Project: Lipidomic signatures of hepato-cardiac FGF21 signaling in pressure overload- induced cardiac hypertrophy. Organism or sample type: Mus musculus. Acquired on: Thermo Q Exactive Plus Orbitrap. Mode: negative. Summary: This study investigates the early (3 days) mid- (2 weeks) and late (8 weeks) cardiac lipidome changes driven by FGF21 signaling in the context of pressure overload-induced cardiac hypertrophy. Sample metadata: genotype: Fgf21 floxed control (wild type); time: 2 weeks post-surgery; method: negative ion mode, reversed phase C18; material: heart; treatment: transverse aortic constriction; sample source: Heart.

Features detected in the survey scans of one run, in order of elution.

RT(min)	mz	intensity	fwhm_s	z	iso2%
5.37	188.887	7.7e4	6	-	-
5.37	249.016	7.5e4	98	-	-
5.37	873.715	6.7e4	5	-	-
5.38	173.925	2.2e5	13	-	-
5.38	864.533	2.2e5	10	1	42
5.38	162.892	1.9e5	12	-	-
5.38	891.551	1.3e5	10	1	-
5.38	205.009	1.0e5	58	-	-
5.38	353.005	9.6e4	14	-	-
5.38	321.018	9.5e4	39	-	-
5.38	427.041	8.4e4	8	-	-
5.39	790.503	2.1e5	9	-	-
5.39	365.025	1.1e5	8	-	-
5.39	349.013	8.5e4	25	-	-
5.39	187.097	7.8e4	65	-	-
5.39	491.034	7.5e4	87	-	-
5.39	757.503	7.1e4	6	-	-
5.39	206.942	7.0e4	7	-	-
5.39	735.048	6.7e4	13	-	-
5.40	204.939	1.4e5	9	-	-
5.40	497.024	1.4e5	21	-	-
5.40	230.988	9.9e4	12	-	-
5.40	693.472	8.3e4	8	-	-
5.40	451.003	8.1e4	39	-	-
5.40	647.053	8.0e4	25	-	-
5.40	804.520	8.0e4	10	-	-
5.40	435.028	7.3e4	64	-	-
5.40	236.979	7.2e4	24	-	-
5.40	677.026	7.1e4	5	-	-
5.40	164.894	7.1e4	13	-	-
5.40	559.041	6.5e4	50	-	-
5.41	187.977	1.6e5	4	-	-
5.41	405.017	1.6e5	31	-	-
5.41	383.016	1.3e5	45	-	-
5.41	447.028	1.1e5	31	-	-
5.41	377.025	1.1e5	24	-	-
5.41	429.037	1.0e5	5	-	-
5.41	557.025	9.0e4	76	-	-
5.41	395.015	8.4e4	77	-	-
5.41	697.050	8.0e4	5	-	-
5.41	288.992	7.9e4	10	-	-
5.41	597.019	7.7e4	96	-	-
5.41	693.038	7.5e4	21	-	-
5.41	161.893	7.2e4	71	-	-
5.41	393.020	7.2e4	15	-	-
5.41	445.032	7.0e4	44	-	-
5.41	295.001	6.8e4	46	-	-
5.41	527.035	6.7e4	37	-	-
5.42	909.422	3.2e5	8	1	19
5.42	791.507	1.2e5	6	-	-
5.42	908.423	9.6e4	10	-	-
5.42	401.006	9.5e4	59	-	-
5.42	195.006	9.2e4	2	-	-
5.42	154.991	8.5e4	96	-	-
5.42	467.014	7.5e4	24	-	-
5.42	959.438	7.0e4	5	-	-
5.43	152.996	1.4e5	67	-	-
5.43	247.000	1.4e5	23	-	-
5.43	333.019	1.1e5	27	-	-
5.43	943.552	9.9e4	14	-	-
5.43	198.941	9.9e4	11	-	-
5.43	367.004	8.4e4	11	-	-
5.43	315.028	8.2e4	35	-	-
5.43	537.018	8.2e4	29	-	-
5.43	615.046	8.0e4	93	-	-
5.43	228.993	7.9e4	7	-	-
5.43	381.000	7.6e4	8	-	-
5.43	449.007	7.5e4	7	-	-
5.43	601.031	7.4e4	83	-	-
5.43	267.010	7.2e4	5	-	-
5.43	717.057	7.1e4	4	-	-
5.43	547.058	7.1e4	31	-	-
5.43	567.028	7.0e4	6	-	-
5.44	860.419	1.9e5	7	1	-
5.44	501.036	1.2e5	27	-	-
5.44	308.998	9.7e4	45	-	-
5.44	248.999	9.7e4	64	-	-
5.44	264.991	8.9e4	59	-	-
5.44	629.025	8.4e4	43	-	-
5.44	493.050	8.4e4	7	-	-
5.44	541.031	7.1e4	32	-	-
5.44	279.006	7.1e4	95	-	-
5.44	589.032	7.1e4	39	-	-
5.44	179.011	7.0e4	26	-	-
5.44	613.031	7.0e4	22	-	-
5.44	509.044	6.6e4	19	-	-
5.44	467.034	6.6e4	35	-	-
5.44	415.002	6.5e4	22	-	-
5.45	821.535	1.3e5	6	1	-
5.45	387.027	1.1e5	59	-	-
5.45	265.011	1.1e5	82	-	-
5.45	455.014	1.0e5	88	-	-
5.45	353.025	9.2e4	37	-	-
5.45	445.012	8.0e4	92	-	-
5.45	190.887	7.9e4	11	-	-
5.45	274.996	7.7e4	113	-	-
5.45	297.017	6.7e4	67	-	-
5.46	257.005	9.0e4	104	-	-
5.46	335.014	8.6e4	65	-	-
5.46	277.011	8.6e4	53	-	-
5.46	221.004	7.5e4	49	-	-
5.46	255.026	7.1e4	100	-	-
5.46	224.996	6.9e4	98	-	-
5.47	886.543	1.3e5	13	-	-
5.47	435.008	8.5e4	56	-	-
5.47	348.994	7.2e4	24	-	-
5.47	772.493	7.1e4	8	-	-
5.47	475.022	6.6e4	38	-	-
5.48	806.536	1.6e5	15	1	-
5.48	162.998	1.1e5	16	-	-
5.48	267.006	9.3e4	97	-	-
5.48	336.993	8.2e4	47	-	-
5.49	212.997	1.2e5	8	-	-
5.49	403.021	9.1e4	61	-	-
5.49	483.009	8.2e4	52	-	-
5.49	417.017	8.1e4	52	-	-
5.49	413.006	7.1e4	71	-	-
5.50	415.022	1.2e5	77	-	-
5.50	419.033	1.1e5	48	-	-
5.50	245.004	9.2e4	3	-	-
5.50	515.015	8.8e4	42	-	-
5.50	780.498	7.2e4	8	-	-
5.50	542.292	6.7e4	4	-	-
5.52	271.001	6.8e4	20	-	-
5.52	180.991	6.5e4	18	-	-
5.53	367.020	7.3e4	80	-	-
5.54	909.551	1.1e5	17	1	-
5.54	305.023	9.7e4	16	-	-
5.55	342.856	3.8e5	12	-	-
5.55	836.525	3.2e5	5	1	19
5.55	720.491	9.9e4	11	-	-
5.55	332.827	7.7e4	7	-	-
5.56	341.858	2.6e5	11	-	-
5.56	816.520	7.3e4	15	-	-
5.56	314.861	6.5e4	8	-	-
5.57	782.498	1.2e5	12	-	-
5.58	201.858	1.8e5	9	-	-
5.58	745.551	9.3e4	9	-	-
5.60	719.488	2.0e5	11	-	-
5.60	828.520	1.8e5	7	-	-
5.60	198.864	1.2e5	7	-	-
5.60	788.523	1.1e5	5	1	-
5.60	212.997	1.0e5	6	-	-
5.60	343.853	9.0e4	11	-	-
5.60	259.901	8.2e4	6	-	-
5.60	565.049	7.7e4	66	-	-
5.60	287.904	7.6e4	8	-	-
5.60	164.996	7.1e4	102	-	-
5.60	707.053	6.8e4	28	-	-
5.60	461.044	6.5e4	16	-	-
5.61	258.901	3.3e5	8	-	-
5.61	765.577	2.6e5	7	1	-
5.61	212.910	2.1e5	15	-	-
5.61	215.845	1.5e5	9	-	-
5.61	283.001	1.3e5	57	-	-
5.61	433.012	1.1e5	59	-	-
5.61	363.009	7.2e4	17	-	-
5.61	215.013	6.6e4	63	-	-
5.62	818.514	2.0e5	7	1	-
5.62	710.478	1.3e5	7	1	-
5.62	230.988	9.4e4	18	-	-
5.63	985.476	1.3e5	6	1	-
5.63	245.004	9.9e4	8	-	-
5.63	878.593	9.4e4	8	-	-
5.63	984.477	8.4e4	5	-	-
5.63	199.850	8.2e4	9	-	-
5.63	449.024	7.2e4	60	-	-
5.63	607.022	6.6e4	16	-	-
5.64	962.459	6.7e4	5	-	-
5.64	950.523	6.5e4	6	-	-
5.65	832.550	1.5e5	8	1	-
5.65	815.544	9.0e4	12	-	-
5.65	949.475	8.4e4	4	-	-
5.66	924.577	1.3e5	7	1	-
5.66	397.031	8.3e4	29	-	-
5.66	569.024	7.6e4	51	-	-
5.67	895.536	1.6e5	9	1	-
5.67	1271.748	1.1e5	10	1	-
5.67	950.592	8.5e4	4	-	-
5.67	565.012	8.2e4	20	-	-
5.67	347.014	7.0e4	18	-	-
5.68	808.515	1.8e5	11	1	-
5.68	293.176	1.2e5	10	-	-
5.68	286.996	6.9e4	52	-	-
5.69	245.004	8.8e4	4	-	-
5.69	431.016	8.6e4	55	-	-
5.69	611.034	8.3e4	44	-	-
5.69	736.515	7.5e4	9	-	-
5.69	475.022	7.4e4	20	-	-
5.69	527.015	6.7e4	26	-	-
5.70	808.551	3.2e5	11	1	-
5.70	920.440	2.3e5	6	1	24
5.70	349.013	9.9e4	17	-	-
5.70	925.409	8.4e4	6	-	-
5.70	603.047	7.8e4	11	-	-
5.70	509.044	7.0e4	21	-	-
5.70	663.048	6.9e4	26	-	-
5.70	575.016	6.8e4	7	-	-
5.71	170.986	1.7e5	143	-	-
5.71	411.010	7.5e4	9	-	-
